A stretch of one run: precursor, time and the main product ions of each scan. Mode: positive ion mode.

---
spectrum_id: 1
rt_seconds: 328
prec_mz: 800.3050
MZ: [69.037,105.070,119.049,121.064,129.057,147.065,157.100,263.095,267.120,281.106,368.215,369.152,387.180,398.249,404.212,409.168,410.164,413.198,414.183,414.218,488.116,489.116,754.394]
rel_int: [6.6,47.9,4.1,23.8,6.3,12.2,2.7,5.6,21.3,3.6,4.1,3.1,100.0,7.4,2.1,2.1,9.7,8.1,11.9,37.2,12.3,7.6,11.7]

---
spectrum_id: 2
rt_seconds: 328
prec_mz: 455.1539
MZ: [69.044,80.052,82.995,95.001,101.009,105.070,123.028,125.009,126.988,129.006,139.021,141.003,151.026,153.006,155.019,159.073,215.040,217.071,241.079,245.071,259.073,293.186,302.179,302.191,335.097,358.239,376.260,455.152]
rel_int: [6.5,19.0,11.0,5.0,7.4,28.3,4.1,6.2,4.2,12.1,15.3,6.0,6.8,5.7,4.6,4.7,57.4,5.5,7.2,5.8,6.0,6.3,6.4,4.8,80.3,7.0,100.0,43.4]

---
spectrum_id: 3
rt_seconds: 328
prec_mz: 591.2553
MZ: [105.070,121.065,158.048,205.078,218.074,235.001,241.054,267.127,278.105,338.141,398.165,409.171,471.138]
rel_int: [62.5,27.3,73.8,6.5,100.0,20.8,28.1,29.5,82.9,66.5,49.5,68.5,29.4]

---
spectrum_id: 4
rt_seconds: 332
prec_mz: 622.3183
MZ: [72.084,291.109,319.091,336.111,353.107,368.142,383.145,383.177,485.211]
rel_int: [4.8,6.5,13.6,13.9,10.7,14.6,70.5,14.9,100.0]

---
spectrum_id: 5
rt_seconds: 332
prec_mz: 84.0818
MZ: [41.029,41.042,41.917,42.037,43.057,53.007]
rel_int: [3.1,23.8,3.3,100.0,18.9,2.3]

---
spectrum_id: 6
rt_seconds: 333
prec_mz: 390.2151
MZ: [80.050,83.052,101.059,105.069,106.076,111.043,121.067,133.063,135.083,147.088,155.071,163.077,173.080,181.082,357.062,373.180,373.203]
rel_int: [8.4,4.3,23.7,14.4,34.0,9.9,15.6,29.9,8.2,17.2,49.8,36.2,92.9,6.3,53.5,100.0,63.8]

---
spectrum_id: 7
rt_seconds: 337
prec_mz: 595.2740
MZ: [381.246,595.269]
rel_int: [2.5,100.0]

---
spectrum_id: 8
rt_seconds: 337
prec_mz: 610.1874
MZ: [73.045,147.065,221.088,267.001,281.049,287.124,299.050,326.961,341.013,355.069,400.983,415.035,595.268,595.300]
rel_int: [5.7,10.8,31.4,16.3,44.7,7.5,15.4,12.0,4.1,100.0,24.5,20.4,73.1,40.6]

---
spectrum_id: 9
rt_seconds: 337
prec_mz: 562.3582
MZ: [44.053,72.083,73.050,86.099,116.067,173.077,173.090,185.131,283.207,323.130,326.254,336.256]
rel_int: [28.7,18.2,4.6,100.0,17.5,7.1,49.8,29.4,9.1,24.3,29.3,19.8]

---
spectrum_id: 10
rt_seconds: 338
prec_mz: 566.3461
MZ: [80.050,95.090,185.132,189.168,201.164,219.170,219.185,229.087,236.195,237.185,254.210,257.130,295.239,313.257,513.318,531.288,549.235]
rel_int: [5.5,6.0,38.0,25.6,66.0,45.9,18.4,37.5,76.2,71.6,89.0,39.8,53.3,22.0,28.1,100.0,43.6]

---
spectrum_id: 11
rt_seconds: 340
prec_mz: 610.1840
MZ: [73.048,147.068,193.082,221.080,266.998,281.055,281.095,332.213,355.066,355.093,610.184]
rel_int: [24.4,25.2,3.6,34.8,44.7,41.2,13.1,28.5,100.0,39.0,45.0]

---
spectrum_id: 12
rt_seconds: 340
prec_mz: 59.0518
MZ: [41.042,42.013,42.889,43.021,43.766,53.003,57.031,59.048]
rel_int: [3.8,10.4,8.1,100.0,4.3,2.6,2.4,2.7]

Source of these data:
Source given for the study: unidentified soil organisms
Instrument: TripleTOF 5600
Method: positive mode, TripleTOF 5600
Material: soil
Study: Nitrogen deposition soil samples
Keywords: untargeted soil metabolomics
